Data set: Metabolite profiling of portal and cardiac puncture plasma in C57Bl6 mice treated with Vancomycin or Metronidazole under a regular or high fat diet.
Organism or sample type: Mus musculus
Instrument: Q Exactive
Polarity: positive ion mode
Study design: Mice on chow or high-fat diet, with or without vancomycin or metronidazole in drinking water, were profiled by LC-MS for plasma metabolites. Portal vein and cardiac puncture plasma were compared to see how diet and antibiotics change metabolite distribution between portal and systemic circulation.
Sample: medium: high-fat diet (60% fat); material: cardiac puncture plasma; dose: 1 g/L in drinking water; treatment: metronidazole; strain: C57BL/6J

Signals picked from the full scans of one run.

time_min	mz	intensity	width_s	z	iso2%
1.94	102.709	1.9e5	2	-	-
1.94	284.220	1.9e5	2	-	-
1.94	258.058	9.8e5	3	-	-
1.94	71.085	8.3e5	2	-	-
1.94	172.169	6.0e5	2	-	-
1.94	200.163	5.3e5	3	-	-
1.94	232.042	5.1e5	2	-	-
1.94	167.106	5.0e5	6	-	-
1.94	197.152	3.9e5	3	-	-
1.94	358.109	3.7e5	2	-	-
1.94	265.080	3.1e5	3	-	-
1.94	346.146	3.0e5	2	-	-
1.94	190.143	2.9e5	3	-	-
1.94	216.158	2.9e5	3	-	-
1.94	198.148	2.7e5	3	-	-
1.94	132.101	2.5e5	4	-	-
1.94	353.229	2.5e5	2	-	-
1.94	421.157	2.5e5	2	-	-
1.94	246.058	1.3e6	2	1	-
1.94	209.116	9.0e5	7	-	-
1.94	216.194	6.5e5	3	-	-
1.94	287.194	4.0e5	2	-	-
1.94	115.075	2.8e5	4	-	-
1.94	230.046	2.6e5	2	-	-
1.94	363.152	1.7e5	2	-	-
1.95	158.026	1.5e6	4	-	-
1.95	347.219	1.1e6	3	-	-
1.95	105.090	3.8e5	4	-	-
1.95	84.080	2.8e5	2	-	-
1.95	279.230	1.9e5	2	-	-
1.95	145.049	1.7e5	3	-	-
1.95	304.297	5.0e5	5	1	-
1.95	140.999	4.2e5	5	-	-
1.95	159.101	2.0e5	4	-	-
1.95	526.215	1.8e5	3	-	-
1.95	202.143	1.7e5	1	-	-
1.96	261.131	4.5e5	4	-	-
1.96	207.158	2.5e6	5	1	-
1.96	83.060	9.8e5	4	-	-
1.96	332.328	4.0e5	4	-	-
1.96	85.039	2.5e5	15	-	-
1.96	647.153	2.3e5	3	-	-
1.97	269.184	4.4e5	5	-	-
1.97	283.173	3.9e5	11	-	-
1.97	391.050	3.1e5	11	-	-
1.97	219.021	2.2e5	3	-	-
1.97	684.118	1.9e5	2	-	-
1.97	682.121	4.7e5	3	-	-
1.97	262.178	4.5e5	5	-	-
1.97	274.199	3.6e5	4	-	-
1.97	189.063	2.8e5	6	-	-
1.97	73.064	2.8e5	3	-	-
1.97	131.117	2.5e5	2	-	-
1.97	307.173	2.3e5	3	-	-
1.97	130.158	1.8e5	5	-	-
1.97	389.053	1.7e5	7	-	-
1.98	274.076	1.5e6	9	1	-
1.98	286.210	6.2e5	4	1	-
1.98	87.080	5.0e5	4	-	-
1.98	145.060	3.9e5	4	-	-
1.98	140.106	3.8e5	9	-	-
1.98	224.184	3.7e5	5	-	-
1.98	206.065	3.7e5	5	-	-
1.98	131.106	3.4e5	4	-	-
1.98	113.034	2.2e5	4	-	-
1.98	74.096	1.2e6	2	-	-
1.98	182.019	3.4e5	4	-	-
1.98	334.073	2.9e5	5	-	-
1.98	719.052	2.9e5	9	-	-
1.98	114.029	1.7e5	10	-	-
1.98	244.062	1.1e6	5	-	-
1.98	200.048	6.5e5	7	-	-
1.98	133.085	2.7e5	7	-	-
1.98	240.151	1.8e5	10	-	-
1.98	261.088	1.8e5	4	-	-
1.99	232.068	6.5e5	5	-	-
1.99	130.049	2.3e5	6	-	-
1.99	79.021	4.7e5	61	-	-
1.99	250.054	3.2e5	6	-	-
1.99	344.225	2.8e5	11	-	-
2.00	300.199	6.0e5	17	-	-
2.00	713.060	1.5e6	9	1	74
2.00	338.047	1.4e6	9	-	-
2.00	446.051	9.2e5	9	-	-
2.00	444.054	7.4e5	9	-	-
2.00	717.055	7.0e5	9	-	-
2.00	336.050	6.8e5	9	-	-
2.00	499.054	6.2e5	10	-	-
2.00	709.066	6.2e5	9	1	-
2.00	174.050	5.9e5	12	-	-
2.00	448.048	5.2e5	10	-	-
2.00	177.042	3.7e5	7	-	-
2.00	442.057	3.2e5	9	-	-
2.00	450.045	2.4e5	8	-	-
2.01	503.048	2.1e5	7	-	-
2.01	501.051	5.1e5	9	-	-
2.01	497.057	5.0e5	8	-	-
2.01	285.045	4.6e5	9	-	-
2.02	711.063	1.3e6	10	-	-
2.02	340.045	1.1e6	8	-	-
2.02	102.127	5.0e5	11	-	-
2.02	342.042	4.6e5	9	-	-
2.02	179.039	4.0e5	8	-	-
2.02	283.048	3.1e5	9	-	-
2.02	395.044	2.1e5	7	-	-
2.02	233.156	1.7e5	7	-	-
2.02	276.128	2.2e5	8	-	-
2.03	256.174	5.0e5	18	-	-
2.03	287.042	2.9e5	7	-	-
2.03	707.069	1.8e5	6	-	-
2.03	74.096	2.3e6	8	-	-
2.03	184.985	2.6e5	12	-	-
2.04	460.266	3.3e5	8	-	-
2.04	369.349	1.3e6	16	1	-
2.05	232.153	1.3e6	7	-	-
2.05	196.125	2.7e5	16	-	-
2.06	350.251	2.4e5	12	-	-
2.06	130.060	4.6e5	15	-	-
2.07	86.096	2.4e5	13	-	-
2.14	250.986	3.5e5	17	-	-
2.15	144.981	6.4e5	1	-	-
2.15	146.980	3.1e5	1	-	-
2.16	206.080	2.0e5	6	-	-
2.19	624.442	2.0e5	6	-	-
2.21	283.188	2.3e5	13	1	-
2.22	269.173	4.4e5	9	1	-
2.22	171.064	2.0e5	21	-	-
2.24	333.188	4.6e5	6	1	-
2.24	189.075	1.7e5	6	-	-
2.24	206.101	3.0e5	19	-	-
2.25	289.162	5.8e5	10	-	-
2.25	144.981	4.6e5	1	-	-
2.25	146.980	2.7e5	1	-	-
2.25	271.152	2.3e6	6	1	-
2.26	306.189	2.6e5	7	-	-
2.26	350.215	1.8e5	5	-	-
2.26	300.178	1.7e5	9	-	-
2.27	371.121	3.0e5	5	-	-
2.28	158.153	1.7e5	6	-	-
2.28	313.160	2.0e6	4	1	-
2.28	372.125	1.5e6	7	1	5
2.28	336.235	1.2e6	6	1	-
2.28	253.118	4.9e5	6	1	-
2.28	394.350	1.8e5	3	-	-
2.29	389.151	2.5e5	6	-	-
2.30	203.090	2.9e6	6	1	-
2.30	220.117	2.3e6	8	1	-
2.30	380.334	4.3e5	2	1	-
2.30	218.109	3.5e5	3	-	-
2.30	135.080	3.4e5	5	-	-
2.30	226.106	2.8e5	6	-	-
2.30	150.090	2.7e5	3	-	-
2.30	336.323	1.8e5	4	-	-
2.30	173.080	2.4e6	2	1	-
2.30	277.162	2.0e6	2	1	-
2.30	155.069	1.8e6	2	1	-
2.30	137.059	1.4e6	2	1	-
2.30	234.132	1.4e6	3	1	-
2.30	159.064	1.1e6	3	1	-
2.30	299.144	4.6e5	3	-	-
2.30	149.059	4.4e5	7	-	-
2.30	186.083	3.6e5	3	-	-
2.30	181.085	3.4e5	4	-	-
2.30	163.074	3.1e5	3	-	-
2.30	322.220	3.0e5	3	-	-
2.30	373.137	2.5e5	2	1	-
2.30	344.094	2.2e5	2	-	-
2.30	205.106	2.2e5	5	-	-
2.31	333.142	2.9e6	5	-	-
2.31	315.131	1.0e6	3	1	-
2.31	225.111	1.0e6	3	-	-
2.31	416.201	5.4e5	2	1	44
2.31	141.054	5.2e5	2	-	-
2.31	172.169	4.4e5	2	-	-
2.31	489.206	3.8e5	2	-	-
2.31	113.059	3.6e5	3	-	-
2.31	278.158	3.2e5	3	-	-
2.31	441.245	2.3e5	2	-	-
2.31	459.256	2.2e5	2	-	-
2.31	109.064	1.7e5	2	-	-
2.31	154.085	1.7e5	2	-	-
2.31	193.158	2.7e6	2	1	-
2.31	256.225	1.8e6	2	1	-
2.31	173.116	1.7e6	3	1	-
2.31	155.106	1.2e6	3	1	-
2.31	175.147	1.1e6	2	1	-
2.31	261.131	6.1e5	3	1	-
2.31	250.176	4.8e5	2	-	-
2.31	81.069	4.2e5	3	-	-
2.31	127.075	4.0e5	2	-	-
2.31	109.101	3.3e5	2	-	-
2.31	190.143	3.3e5	3	-	-
2.31	258.205	2.9e5	2	-	-
2.31	254.210	2.5e5	2	-	-
2.31	240.194	2.4e5	2	-	-
2.31	272.220	2.4e5	2	-	-
2.31	105.069	2.2e5	4	-	-
2.31	152.070	2.0e5	3	-	-
2.31	201.232	1.9e5	22	-	-
2.31	391.147	1.9e5	3	-	-
2.31	458.344	1.8e5	2	-	-
2.31	386.140	1.7e5	2	-	-
2.31	363.152	1.7e5	2	-	-
2.32	141.090	1.5e6	6	1	-
2.32	273.252	1.3e6	2	1	-
2.32	95.085	7.2e5	3	-	-
2.32	179.142	6.3e5	2	1	-
2.32	137.095	5.6e5	3	-	-
2.32	209.116	4.5e5	9	-	-
2.32	161.132	3.9e5	2	-	-
2.32	167.106	3.8e5	4	-	-
2.32	466.407	3.2e5	2	1	-
2.32	326.303	2.9e5	2	-	-
2.32	265.080	2.8e5	2	-	-
2.32	645.287	2.7e5	2	1	-
2.32	185.030	2.6e5	2	-	-
2.32	328.318	2.3e5	2	-	-
2.32	360.161	2.2e5	2	-	-
2.32	540.231	2.2e5	3	-	-
2.32	229.179	2.0e5	3	-	-
2.32	115.075	1.9e5	3	-	-
2.32	116.106	1.9e5	2	-	-
2.32	386.225	1.8e5	2	-	-
2.32	285.129	2.0e6	2	1	-
2.32	559.170	1.6e6	2	1	-
2.32	248.148	1.5e6	7	1	-
2.32	153.090	1.4e6	3	1	-
2.32	246.058	1.2e6	2	1	-
2.32	197.153	1.1e6	2	-	-
2.32	131.106	5.8e5	3	-	-
2.32	87.080	5.5e5	3	-	-
2.32	105.090	4.9e5	4	-	-
2.32	166.085	4.6e5	2	-	-
2.32	217.161	4.3e5	4	-	-
2.32	300.287	4.2e5	2	-	-
2.32	191.127	3.6e5	3	-	-
2.32	73.064	3.2e5	2	-	-
2.32	182.019	2.9e5	4	-	-
2.32	215.163	2.2e5	2	-	-
2.32	204.076	1.8e5	2	-	-
2.32	232.068	8.9e5	4	-	-
2.32	224.184	8.5e5	3	1	-
2.32	232.124	6.7e5	6	-	-
2.32	438.376	6.4e5	3	1	-
2.32	346.146	5.4e5	2	-	-
2.32	377.168	4.7e5	3	1	-
2.32	358.109	3.3e5	2	-	-
2.32	149.095	2.7e5	5	-	-
2.32	345.142	2.6e5	2	-	-
2.32	303.178	2.5e5	2	-	-
2.33	200.163	1.6e6	2	1	-
2.33	452.392	5.4e5	3	1	-
2.33	200.042	2.4e5	3	-	-
2.33	319.126	2.0e5	5	-	-
2.33	218.153	1.9e5	2	-	-
2.33	195.101	2.2e6	6	1	-
2.33	177.090	1.6e6	6	1	-
2.33	334.145	5.4e5	6	-	-
2.33	253.103	2.9e5	3	-	-
2.33	131.085	1.8e5	3	-	-
2.34	253.052	1.0e6	3	1	-
2.34	308.204	8.5e5	6	-	-
2.34	424.360	8.1e5	4	1	-
2.34	212.163	7.8e5	3	1	-
2.34	230.174	7.8e5	3	-	-
2.34	189.063	4.4e5	3	-	-
2.34	343.185	2.7e5	2	-	-
2.34	183.137	2.0e5	2	-	-
2.34	272.256	1.9e5	2	-	-
2.34	276.179	1.1e6	6	1	-
2.34	370.059	5.6e5	2	1	-
2.34	145.060	3.9e5	3	-	-
2.34	210.111	2.3e5	5	-	-
2.35	249.031	7.1e5	3	1	-
2.35	244.225	4.6e5	2	1	-
2.35	139.075	7.5e5	3	1	-
2.35	186.148	6.0e5	5	1	-
2.35	159.101	2.7e5	5	-	-
2.36	160.071	2.0e5	7	-	-
2.36	342.064	1.8e6	4	1	4
2.36	171.050	3.4e5	7	-	-
2.36	325.038	2.4e5	3	-	-
2.36	198.148	6.7e5	4	1	-
2.36	191.106	4.6e5	4	1	-
2.36	276.128	2.3e5	3	-	-
2.37	242.210	1.1e6	6	1	-
2.37	216.158	7.6e5	4	-	-
2.37	242.173	3.3e5	4	-	-
2.38	203.076	1.1e6	8	1	-
2.38	128.045	7.5e5	7	-	-
2.38	149.026	3.9e5	7	-	-
2.38	252.158	1.9e5	14	-	-
2.38	102.091	1.8e5	4	-	-
2.38	361.137	1.1e6	11	1	-
2.38	74.096	7.7e5	35	-	-
2.38	305.157	1.8e5	7	-	-
2.39	302.230	4.8e5	6	1	-
2.39	212.091	3.4e5	7	-	-
2.39	399.175	1.9e5	4	-	-
2.40	155.106	1.2e6	7	1	-
2.40	174.050	1.1e6	10	-	-
2.40	171.148	8.2e5	69	-	-
2.40	109.101	3.6e5	6	-	-
2.40	307.173	2.1e5	7	-	-
2.40	377.193	1.7e5	5	-	-
2.42	202.143	4.1e5	11	-	-
2.43	288.215	7.7e5	6	-	-
2.43	219.021	2.9e5	4	-	-
2.44	184.132	4.6e5	8	-	-
2.44	137.070	1.8e5	5	-	-
2.44	369.349	7.7e5	28	1	-
2.44	287.184	2.0e5	8	-	-
2.45	223.987	3.4e5	116	-	-
2.48	173.164	1.9e5	6	-	-
2.48	682.121	1.8e5	8	-	-
2.48	217.198	3.1e5	7	-	-
2.48	269.184	3.2e5	22	-	-
2.49	170.117	1.4e6	10	-	-
2.49	272.184	3.9e5	13	-	-
2.49	274.199	7.7e5	8	-	-
2.50	216.194	2.7e6	7	-	-
2.50	158.117	3.5e5	11	-	-
2.51	256.189	1.8e5	9	1	-
2.51	132.101	2.1e6	17	-	-
2.51	86.096	3.6e5	20	-	-
2.51	463.853	1.8e5	12	-	-
2.52	188.127	6.8e5	11	-	-
2.52	114.029	4.7e5	14	-	-
2.52	461.855	2.0e5	12	-	-
2.52	372.125	5.6e5	14	1	-
2.52	157.035	2.5e5	13	-	-
2.52	390.135	2.1e5	13	-	-
2.53	251.183	2.7e5	14	-	-
2.53	332.252	3.9e5	17	-	-
2.54	223.025	6.6e5	22	-	-
2.55	363.214	3.8e5	9	1	-
2.56	288.198	1.1e6	17	-	-
2.56	171.075	2.6e5	15	-	-
2.56	295.046	2.4e5	21	-	-
2.57	260.184	1.7e5	14	-	-
2.58	250.986	3.7e5	55	-	-
2.58	299.147	1.7e5	17	-	-
2.58	288.079	2.4e5	9	-	-
2.59	177.090	8.6e5	9	1	-
2.62	334.073	2.4e5	7	-	-
2.62	173.074	9.9e5	11	-	-
2.63	247.053	1.0e6	10	-	-
2.63	156.101	1.0e6	18	-	-
2.63	128.106	2.7e5	22	-	-
2.64	177.042	1.8e5	55	-	-
2.65	151.005	8.4e5	22	-	-
2.65	468.386	2.2e5	14	-	-
2.65	349.234	3.4e5	11	-	-
2.65	244.062	2.0e5	54	-	-
2.65	128.045	3.1e5	10	-	-
2.67	193.142	1.0e6	15	-	-
2.68	190.125	1.8e5	9	-	-
2.68	228.158	2.5e5	14	-	-
2.69	117.090	1.8e5	14	-	-
2.70	194.080	1.5e6	13	1	-
2.70	200.127	3.6e5	15	-	-
2.72	135.101	3.4e5	132	1	-
2.73	784.658	2.4e5	13	-	-
2.73	234.086	2.0e6	18	-	-
2.73	221.091	2.4e5	14	-	-
2.73	262.091	2.0e5	16	-	-
2.73	161.080	2.0e5	17	-	-
2.74	174.050	1.9e6	2	-	-
2.74	219.075	8.2e5	15	1	-
2.74	174.111	6.0e5	15	-	-
2.75	186.111	2.6e5	14	-	-
2.78	259.187	3.2e5	11	-	-
2.79	273.096	5.8e5	15	-	-
2.79	268.046	1.9e5	18	-	-
2.79	199.143	2.1e5	7	-	-
2.80	233.090	6.8e5	13	-	-
2.80	260.076	5.0e5	16	-	-
2.80	74.060	3.9e5	11	-	-
2.80	235.089	2.2e5	17	-	-
2.81	243.096	5.6e5	21	-	-
2.81	232.117	1.8e5	33	-	-
2.83	711.063	4.6e5	57	-	-
2.83	263.104	4.3e5	16	-	-
2.84	247.106	2.5e6	14	-	-
2.84	294.138	7.6e5	16	1	-
2.84	249.081	6.8e5	18	1	-
2.84	128.053	3.3e5	21	-	-
2.84	285.045	1.9e5	55	-	-
2.85	338.047	5.4e5	56	-	-
2.85	700.566	3.9e5	16	1	-
2.85	248.109	3.6e5	14	-	-
2.85	336.050	2.9e5	56	-	-
2.85	131.044	2.1e5	17	-	-
2.85	201.101	1.9e5	13	-	-
2.85	165.111	4.6e5	16	-	-
2.85	181.052	3.6e5	17	1	-
2.85	717.054	2.9e5	56	-	-
2.85	237.168	2.2e5	18	-	-
2.86	157.023	1.7e5	17	-	-
2.86	218.059	3.3e5	17	1	-
